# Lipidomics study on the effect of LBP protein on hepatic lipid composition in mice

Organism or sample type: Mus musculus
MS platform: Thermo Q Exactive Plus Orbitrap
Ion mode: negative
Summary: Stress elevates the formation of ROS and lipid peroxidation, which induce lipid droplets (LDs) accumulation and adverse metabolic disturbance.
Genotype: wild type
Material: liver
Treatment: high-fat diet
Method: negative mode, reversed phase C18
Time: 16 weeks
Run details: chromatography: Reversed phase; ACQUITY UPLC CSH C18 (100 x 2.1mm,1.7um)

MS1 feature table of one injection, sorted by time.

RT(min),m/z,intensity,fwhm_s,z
11.30,1343.6857,7.2e4,15,-
11.30,929.5706,7.0e4,5,-
11.30,1182.4922,5.8e4,11,-
11.33,962.5597,3.9e5,7,1
11.33,978.5322,2.9e5,8,1
11.33,1030.5472,2.6e5,10,1
11.33,793.5943,1.9e5,7,-
11.33,916.5644,1.8e5,10,1
11.33,221.0228,1.8e5,21,-
11.33,849.5922,1.7e5,10,1
11.33,1592.2293,1.2e5,5,-
11.33,984.5517,1.2e5,11,1
11.33,1114.5077,1.1e5,10,1
11.33,1014.5699,9.7e4,11,-
11.33,743.6021,9.7e4,7,-
11.33,982.4970,9.5e4,8,-
11.33,1172.5365,9.2e4,11,1
11.33,933.5806,9.1e4,7,1
11.33,225.1474,8.9e4,11,-
11.33,1019.5362,8.7e4,5,-
11.33,200.9060,8.5e4,7,-
11.33,215.0237,7.5e4,90,-
11.33,214.9512,7.0e4,57,-
11.33,1756.1778,6.4e4,5,-
11.33,273.1325,5.1e4,46,-
11.33,253.1427,4.9e4,36,-
11.33,205.0490,4.5e4,10,-
11.35,890.5613,4.4e5,8,1
11.35,728.5549,3.9e5,5,1
11.35,756.5502,3.7e5,8,1
11.35,208.1505,3.7e5,7,-
11.35,301.5420,3.1e5,5,-
11.35,1500.9069,3.1e5,7,1
11.35,1620.2028,2.7e5,5,1
11.35,226.7992,2.4e5,11,-
11.35,884.5640,2.3e5,8,1
11.35,1046.5198,2.1e5,8,1
11.35,778.5707,2.0e5,7,-
11.35,772.5812,1.9e5,5,1
11.35,208.4013,1.8e5,7,-
11.35,208.1568,1.7e5,7,-
11.35,1098.5353,1.7e5,8,1
11.35,914.5091,1.6e5,8,1
11.35,908.6334,1.4e5,7,1
11.35,946.5811,1.3e5,8,1
11.35,493.2388,1.1e5,15,-
11.35,1166.5192,8.7e4,11,-
11.35,208.4076,8.4e4,7,-
11.35,974.5325,7.6e4,8,-
11.35,1042.5173,5.5e4,9,-
11.35,298.9999,5.0e4,52,-
11.35,380.2689,5.0e4,44,-
11.35,253.1790,4.7e4,33,-
11.35,245.1012,4.7e4,7,-
11.37,1104.5504,2.3e5,11,1
11.37,361.1607,1.2e5,15,-
11.37,1026.5351,1.1e5,11,1
11.37,309.1689,8.4e4,37,-
11.37,998.5281,8.1e4,5,-
11.37,213.0134,7.1e4,51,-
11.37,341.2674,6.6e4,66,-
11.37,1094.5240,6.0e4,11,-
11.37,1092.5178,4.8e4,5,-
11.37,842.5869,4.7e4,8,-
11.37,346.0155,4.6e4,26,-
11.37,1050.4811,4.6e4,7,-
11.39,950.6061,4.3e5,7,1
11.39,930.5402,2.1e5,7,-
11.39,1018.5937,1.3e5,7,1
11.39,1052.5390,7.7e4,11,1
11.39,746.5816,5.6e4,12,-
11.39,325.2362,5.2e4,26,-
11.39,202.9379,5.2e4,40,-
11.39,230.0472,4.8e4,29,-
11.42,991.6303,2.0e5,6,1
11.42,836.5369,1.7e5,7,-
11.42,1059.6175,8.4e4,6,-
11.42,845.6259,5.3e4,6,-
11.44,913.6110,4.9e4,6,-
11.44,846.6293,4.6e4,6,-
11.44,271.1533,4.6e4,28,-
11.44,403.2619,4.4e4,22,-
11.46,965.6140,2.7e5,7,1
11.46,1101.5881,7.4e4,6,-
11.46,819.6101,6.6e4,7,-
11.46,219.8435,5.5e4,24,-
11.49,1033.6014,1.6e5,7,1
11.49,563.5016,8.7e4,14,-
11.49,288.9345,8.1e4,188,-
11.49,887.5991,5.3e4,6,-
11.51,472.8307,6.0e4,26,-
11.53,310.9289,3.8e5,65,-
11.53,728.5562,3.4e5,7,1
11.53,681.5082,2.7e5,7,1
11.53,420.9034,5.2e4,57,-
11.56,1211.7438,2.0e5,8,1
11.56,844.5425,1.5e5,7,1
11.56,1233.7261,6.5e4,8,1
11.56,384.8726,5.1e4,61,-
11.58,718.5354,4.3e5,7,1
11.58,854.5867,4.3e5,6,1
11.58,994.5933,2.9e5,8,1
11.58,885.5446,2.6e5,6,-
11.58,802.5563,2.6e5,6,1
11.58,826.5566,2.3e5,6,1
11.58,856.6002,2.0e5,6,-
11.58,320.8841,1.5e5,65,-
11.58,1062.5796,1.3e5,7,1
11.58,850.5543,1.3e5,8,-
11.58,790.5351,1.3e5,7,-
11.58,902.5089,1.1e5,6,-
11.58,898.5749,1.0e5,4,-
11.58,786.5231,1.0e5,7,-
11.58,762.5037,9.7e4,8,-
11.58,1130.5660,7.9e4,7,1
11.58,372.8993,7.1e4,57,-
11.58,248.8980,6.9e4,98,-
11.58,225.9582,5.7e4,180,-
11.58,239.9476,5.4e4,52,-
11.60,627.5285,3.2e5,7,1
11.60,678.5254,1.1e5,6,-
11.60,848.5890,8.7e4,11,-
11.60,249.8060,5.4e4,43,-
11.60,377.0832,4.9e4,61,-
11.63,707.5240,2.6e5,7,1
11.63,204.9550,7.0e4,84,-
11.63,782.5666,5.7e4,6,-
11.65,318.7350,4.1e5,48,-
11.65,752.5558,1.5e5,8,1
11.67,1016.5001,2.5e5,7,1
11.67,820.5812,1.7e5,8,1
11.67,874.5091,1.3e5,7,1
11.67,942.4943,1.3e5,7,1
11.67,870.4959,1.3e5,7,1
11.67,1084.4863,1.3e5,7,1
11.67,890.4804,1.1e5,6,-
11.67,1010.4833,1.1e5,6,-
11.67,864.5026,1.0e5,7,-
11.67,958.4678,9.7e4,7,-
11.67,938.4839,9.4e4,7,1
11.67,592.8331,8.6e4,24,-
11.67,839.5572,8.5e4,12,-
11.67,1026.4571,8.1e4,7,-
11.67,1078.4698,7.9e4,7,-
11.67,588.6878,5.9e4,10,-
11.67,1152.4729,5.7e4,7,-
11.67,926.5188,5.7e4,6,-
11.67,214.9492,5.6e4,21,-
11.67,1146.4573,5.3e4,6,-
11.67,974.5275,4.9e4,8,-
11.70,802.5093,1.9e5,7,1
11.70,906.5411,8.9e4,8,-
11.70,1175.2845,8.9e4,6,-
11.70,816.6094,7.8e4,6,-
11.70,1006.4712,6.5e4,6,-
11.70,842.5184,5.9e4,6,-
11.72,930.5408,3.1e5,6,1
11.72,826.6373,1.9e5,6,1
11.72,998.5281,1.8e5,6,-
11.72,662.5700,1.6e5,8,1
11.72,652.5409,1.2e5,7,-
11.72,388.8714,9.8e4,62,-
11.72,908.5449,8.5e4,6,-
11.72,430.9252,8.0e4,58,-
11.72,852.5243,6.9e4,6,-
11.72,317.9491,6.0e4,61,-
11.74,626.5250,2.8e5,7,-
11.74,744.4758,2.1e5,8,1
11.74,778.5720,1.6e5,8,-
11.74,653.5444,1.5e5,7,1
11.74,939.6249,5.2e4,59,-
11.74,892.6394,5.0e4,6,-
11.76,790.5931,4.1e5,7,1
11.76,868.6051,2.7e5,6,1
11.76,817.6066,1.3e5,7,-
11.76,540.8180,4.4e4,31,-
11.79,906.6299,1.1e5,6,-
11.79,301.5403,6.1e4,14,-
11.81,1550.8832,3.5e5,7,1
11.81,1618.8700,1.2e5,7,1
11.81,908.6333,6.0e4,7,-
11.83,875.6814,2.6e5,7,1
11.86,911.6429,3.2e5,7,1
11.86,884.6338,3.0e5,7,-
11.86,979.6305,1.7e5,8,1
11.86,1047.6170,8.4e4,8,-
11.86,952.6218,7.3e4,7,-
11.88,240.8689,5.1e4,98,-
11.90,849.6658,4.4e5,7,1
11.90,838.5545,2.3e5,7,1
11.90,1279.8180,1.7e5,6,1
11.90,846.6180,1.6e5,8,1
11.90,826.6372,1.3e5,7,1
11.90,917.6531,1.0e5,7,1
11.90,875.5995,1.0e5,6,-
11.90,985.6353,8.7e4,10,1
11.90,1347.8060,5.3e4,6,-
11.90,914.6038,4.8e4,10,-
11.90,834.6294,4.6e4,7,-
11.93,953.6148,4.1e5,8,1
11.93,1021.6023,2.3e5,8,1
11.93,1263.8236,1.6e5,6,1
11.93,870.5585,1.2e5,6,1
11.93,807.6126,1.2e5,6,1
11.93,1089.5877,1.2e5,8,1
11.93,906.5421,1.0e5,7,1
11.93,910.6499,7.7e4,7,-
11.93,943.5859,7.5e4,7,-
11.93,1157.5742,6.4e4,6,-
11.93,1015.5863,6.3e4,6,-
11.93,947.5977,6.2e4,6,-
11.93,279.8548,6.0e4,61,-
11.93,1083.5716,5.0e4,6,-
11.93,1031.5551,4.5e4,6,-
11.93,356.9194,4.4e4,43,-
11.95,914.5464,2.2e5,7,1
11.95,982.5338,1.1e5,7,-
11.95,1161.7295,6.3e4,14,1
11.95,836.5315,6.1e4,7,-
11.97,792.6086,1.8e5,7,1
11.97,508.8728,9.0e4,61,-
11.97,392.8931,4.7e4,60,-
11.97,860.5954,4.4e4,6,-
12.00,238.9299,1.4e5,58,-
12.00,770.4918,8.2e4,7,-
12.00,566.8339,6.5e4,61,-
12.00,660.8205,6.2e4,30,-
12.00,688.5852,5.4e4,14,-
12.00,550.8596,5.0e4,51,-
12.02,694.4606,2.1e5,7,1
12.02,691.4609,1.9e5,10,1
12.02,1193.7834,1.3e5,6,1
12.02,609.5545,1.0e5,10,-
12.02,612.5540,1.0e5,7,-
12.02,503.8785,9.0e4,61,-
12.02,316.8725,8.1e4,60,-
12.02,724.8688,7.1e4,33,-
12.02,452.8451,6.8e4,47,-
12.02,252.7759,6.5e4,29,-
12.02,380.7116,5.7e4,55,-
12.02,634.8208,5.3e4,56,-
12.02,672.8562,4.8e4,53,-
12.04,588.6877,7.4e4,22,-
12.04,602.5257,7.2e4,6,-
12.04,576.8603,7.1e4,58,-
12.04,512.8755,6.6e4,25,-
12.04,333.9359,6.4e4,54,-
12.04,488.8904,6.3e4,54,-
12.04,599.5256,4.7e4,6,-
12.07,514.8899,3.3e5,58,1
12.07,368.8868,1.6e5,58,-
12.07,524.8454,1.2e5,58,-
12.07,262.8780,9.6e4,57,-
12.07,1277.7103,9.5e4,10,1
12.07,912.6459,7.0e4,6,-
12.07,411.8785,5.8e4,58,-
12.07,644.8469,5.6e4,57,-
12.07,244.8863,5.5e4,58,-
12.07,385.9363,5.3e4,57,-
12.07,728.8082,4.7e4,22,-
12.07,500.8492,4.6e4,25,-
12.07,314.9304,4.5e4,60,-
12.09,1209.7253,2.3e5,10,1
12.09,582.8775,2.1e5,58,-
12.09,868.6390,1.4e5,7,1
12.09,308.9139,8.9e4,58,-
12.09,604.8686,8.5e4,56,-
12.09,624.8650,7.4e4,56,-
12.09,453.9233,6.6e4,55,-
12.09,520.8327,6.2e4,25,-
12.09,708.8243,5.8e4,26,-
12.11,780.5876,3.9e5,7,1
12.11,254.9150,1.8e5,61,-
12.11,848.5749,8.4e4,7,-
12.11,916.5615,6.9e4,5,-
12.11,240.9267,5.6e4,57,-
12.11,656.8113,5.3e4,28,-
12.11,410.8620,5.1e4,60,-
12.11,468.8320,4.5e4,61,-
12.13,374.9041,1.8e5,57,-
12.13,458.8776,6.8e4,58,-
12.13,334.8953,5.0e4,60,-
12.13,582.8056,4.8e4,12,-
12.13,1496.9116,4.7e4,5,1
12.13,466.8389,4.5e4,42,-
12.13,614.8262,4.4e4,22,-
12.16,738.4856,1.5e5,7,1
12.16,732.4766,1.4e5,7,-
12.16,504.8618,1.1e5,58,-
12.16,656.5808,9.4e4,7,-
12.16,650.5698,9.2e4,6,-
12.16,390.8896,8.1e4,58,-
12.16,376.9010,6.8e4,64,-
12.16,618.8474,5.3e4,26,-
12.16,232.9129,4.7e4,58,-
12.16,702.8079,4.4e4,54,-
12.16,514.8164,4.4e4,32,-
12.18,530.8625,2.4e5,58,-
12.18,598.8503,1.8e5,56,-
12.18,666.8369,1.1e5,40,-
12.18,439.8855,9.9e4,61,-
12.18,1213.7602,9.2e4,14,1
12.18,371.8984,8.7e4,62,-
12.18,556.8776,7.5e4,57,-
12.18,588.8205,6.3e4,24,-
12.18,396.8898,6.2e4,61,-
12.18,443.8627,5.5e4,61,-
12.18,400.8451,5.5e4,56,-
12.18,802.5567,5.2e4,22,-
12.18,507.8727,5.1e4,60,-
12.18,424.9086,4.8e4,58,-
12.18,398.8519,4.7e4,60,-
12.18,254.7731,4.6e4,23,-
12.18,513.3761,4.5e4,29,-
12.20,446.9030,4.0e5,61,1
12.20,624.5543,3.5e5,7,1
12.20,614.5251,2.0e5,7,-
12.20,384.8594,1.6e5,58,-
12.20,796.5825,1.4e5,7,1
12.20,650.8645,1.3e5,56,-
12.20,641.5445,1.1e5,7,-
12.20,400.9066,8.5e4,61,-
12.20,646.8532,7.5e4,29,-
12.20,332.9198,6.6e4,28,-
12.20,692.8515,6.5e4,39,-
12.20,498.8463,5.3e4,61,-
12.20,1235.7414,5.1e4,6,-
12.20,370.8839,4.6e4,56,-
12.23,462.8753,2.7e5,60,-
12.23,306.9170,2.5e5,58,-
12.23,442.8914,2.0e5,58,-
12.23,804.5859,1.4e5,12,-
12.23,656.8817,1.4e5,54,-
12.23,300.9000,6.6e4,60,-
12.23,375.8755,6.4e4,60,-
12.23,498.9126,6.0e4,58,-
12.23,566.9002,5.2e4,54,-
12.23,296.8883,4.6e4,33,-
12.25,588.8946,3.3e5,56,-
12.25,510.8784,1.6e5,47,-
12.25,822.5979,1.6e5,6,1
12.25,322.9019,1.4e5,60,-
12.25,436.8748,1.3e5,58,-
12.25,536.8806,1.1e5,58,-
12.25,640.8373,8.3e4,26,-
12.25,386.8567,6.2e4,56,-
12.25,734.8248,6.0e4,51,-
12.25,401.9231,5.4e4,57,-
12.25,325.8600,5.3e4,61,-
12.25,469.9102,5.0e4,54,-
12.27,728.5562,3.5e5,8,1
12.27,846.5588,2.8e5,6,1
12.27,872.6782,1.9e5,7,1
12.27,578.8661,1.4e5,28,-
12.27,914.5455,1.2e5,7,1
12.27,796.5428,9.3e4,6,-
12.27,404.9267,6.7e4,28,-
12.27,580.8634,5.8e4,28,-
12.27,571.8660,4.7e4,22,-
12.30,276.7973,3.9e5,26,-
12.30,211.8809,2.3e5,49,-
12.30,758.4913,1.0e5,6,-
12.30,572.8494,9.2e4,58,-
12.30,718.8515,7.5e4,53,-
12.30,444.8882,7.0e4,56,-
12.30,395.8911,6.6e4,65,-
12.30,676.5852,5.5e4,6,-
12.30,714.8398,5.0e4,21,-
12.30,594.8494,4.5e4,35,-
12.34,814.6372,4.0e5,8,1
12.34,804.6096,1.3e5,6,1
12.34,914.6495,1.1e5,6,-
12.37,1016.7207,1.6e5,7,1
12.37,902.6059,1.4e5,6,-
12.37,928.6216,1.2e5,10,1
12.37,996.6088,5.9e4,6,-
12.37,214.9521,5.1e4,44,-
12.39,1129.6182,4.2e5,7,1
12.39,915.6218,3.8e5,12,1
12.39,983.6111,2.5e5,12,1
12.39,987.6276,2.4e5,7,1
12.39,1055.6151,2.4e5,7,1
12.39,1197.6042,1.9e5,6,1
12.39,939.5767,1.9e5,7,1
12.39,1071.5870,1.8e5,7,1
12.39,1123.6001,1.6e5,6,1
12.39,1051.5962,1.4e5,14,-
12.39,1139.5736,1.3e5,6,1
12.39,941.6302,1.2e5,7,-
12.39,1191.5876,1.1e5,6,-
12.39,1119.5886,1.0e5,7,-
12.39,1207.5612,9.7e4,6,-
12.39,1077.6055,8.4e4,7,1
12.39,971.6499,7.7e4,5,-
12.39,1053.6057,6.5e4,6,-
12.39,221.8405,4.6e4,19,-
12.41,224.8015,2.9e5,11,-
12.41,1003.6005,2.4e5,7,1
12.41,849.6443,2.4e5,12,1
12.41,797.6464,2.2e5,7,1
